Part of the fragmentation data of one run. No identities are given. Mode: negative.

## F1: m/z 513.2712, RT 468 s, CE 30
(57.0311; 4); (179.0675; 1); (465.5450; 1); (504.3830; 1); (513.2709; 100)

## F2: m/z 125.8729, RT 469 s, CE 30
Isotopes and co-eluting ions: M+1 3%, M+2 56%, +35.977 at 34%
(41.9984; 1); (125.8730; 100)

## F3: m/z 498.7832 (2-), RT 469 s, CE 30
(118.9430; 6); (146.9383; 100); (162.9334; 11); (174.8789; 4); (190.9281; 77); (218.8679; 47); (236.8796; 8); (262.8580; 49); (280.8678; 22); (352.8539; 15)

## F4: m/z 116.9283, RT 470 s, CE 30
(73.0294; 3); (99.9256; 1); (116.9282; 100)

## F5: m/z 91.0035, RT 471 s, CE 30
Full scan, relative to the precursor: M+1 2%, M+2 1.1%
(44.9981; 100)

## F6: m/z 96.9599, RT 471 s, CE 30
(78.9590; 4); (96.9599; 100)

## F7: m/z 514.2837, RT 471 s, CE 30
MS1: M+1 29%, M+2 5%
(513.2746; 1); (514.0790; 1); (514.2820; 100); (514.4430; 1); (514.4825; 1)

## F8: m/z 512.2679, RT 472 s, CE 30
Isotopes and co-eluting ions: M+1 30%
(56.9197; 4); (173.9256; 1); (190.9287; 1); (512.2675; 100)

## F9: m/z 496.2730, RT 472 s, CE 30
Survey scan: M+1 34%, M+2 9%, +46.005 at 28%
(144.9430; 2); (146.9384; 6); (162.9339; 2); (190.9270; 3); (216.8734; 3); (218.8692; 2); (496.2724; 100)

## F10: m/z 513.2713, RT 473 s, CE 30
(57.0311; 4); (116.0073; 1); (256.1238; 2); (513.2708; 100)

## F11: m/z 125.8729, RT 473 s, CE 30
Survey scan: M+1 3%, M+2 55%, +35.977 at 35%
(41.0145; 1); (41.9983; 1); (48.9109; 1); (85.9392; 1); (125.8731; 100)

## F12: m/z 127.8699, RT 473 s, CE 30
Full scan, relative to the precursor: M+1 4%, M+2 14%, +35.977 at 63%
(41.9985; 11); (85.0042; 3); (127.8700; 100)

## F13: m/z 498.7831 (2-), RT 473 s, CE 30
(146.9384; 100); (162.9338; 9); (174.8791; 5); (175.7671; 5); (190.9278; 65); (218.8685; 42); (236.8791; 10); (262.8582; 50); (280.8685; 21); (352.8536; 19)

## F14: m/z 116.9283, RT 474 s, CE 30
(73.0294; 3); (99.9256; 1); (116.9283; 100)

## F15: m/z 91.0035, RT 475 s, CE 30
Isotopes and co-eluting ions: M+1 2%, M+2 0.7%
(44.9981; 100)

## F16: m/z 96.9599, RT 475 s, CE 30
(78.9590; 4); (96.9600; 100)

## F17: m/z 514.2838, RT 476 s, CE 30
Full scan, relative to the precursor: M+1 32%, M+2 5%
(513.2737; 1); (514.0803; 1); (514.2821; 100); (514.4431; 1); (514.4825; 1)

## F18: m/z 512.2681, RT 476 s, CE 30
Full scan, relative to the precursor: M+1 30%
(56.9197; 4); (57.0306; 1); (508.9026; 1); (512.2675; 100)

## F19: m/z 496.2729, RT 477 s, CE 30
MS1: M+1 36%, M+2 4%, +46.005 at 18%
(66.0651; 2); (146.9384; 5); (190.9279; 3); (206.9076; 2); (216.8742; 2); (218.8667; 2); (358.8047; 2); (496.2727; 100)

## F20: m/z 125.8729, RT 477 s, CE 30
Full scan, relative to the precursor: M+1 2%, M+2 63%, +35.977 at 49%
(41.0144; 2); (41.9984; 1); (116.0726; 1); (125.8730; 100)

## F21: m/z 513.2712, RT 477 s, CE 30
(57.0311; 4); (57.1437; 6); (513.2711; 100)

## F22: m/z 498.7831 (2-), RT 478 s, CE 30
(146.9384; 100); (162.9337; 11); (174.8790; 6); (190.9280; 71); (218.8683; 45); (227.2975; 6); (236.8791; 11); (262.8579; 51); (280.8683; 18); (352.8521; 14)

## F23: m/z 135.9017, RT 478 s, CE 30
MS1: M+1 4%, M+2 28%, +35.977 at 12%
(91.9120; 100); (92.9200; 6); (135.9030; 10)

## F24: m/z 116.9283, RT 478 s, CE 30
(73.0294; 4); (99.9256; 1); (116.9282; 100)

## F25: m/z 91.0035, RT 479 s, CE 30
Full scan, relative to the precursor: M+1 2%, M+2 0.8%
(44.9981; 100)

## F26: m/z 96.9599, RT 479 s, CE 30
(78.9589; 4); (96.9599; 100)

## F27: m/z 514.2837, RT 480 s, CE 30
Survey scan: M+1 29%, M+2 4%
(513.2714; 1); (514.0806; 1); (514.2820; 100); (514.4427; 1); (514.4836; 1)

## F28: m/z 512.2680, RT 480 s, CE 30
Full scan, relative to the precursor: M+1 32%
(56.9197; 4); (190.9289; 1); (512.2678; 100)

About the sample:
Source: Mus musculus
MS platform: Thermo Orbitrap Exploris 120
Extract: 80% methanol-water
Strain: C57BL/6J
Material: ileal contents
Time: 8 weeks
Dose: 0 mg/kg
Treatment: saline control (gavage)
Dataset: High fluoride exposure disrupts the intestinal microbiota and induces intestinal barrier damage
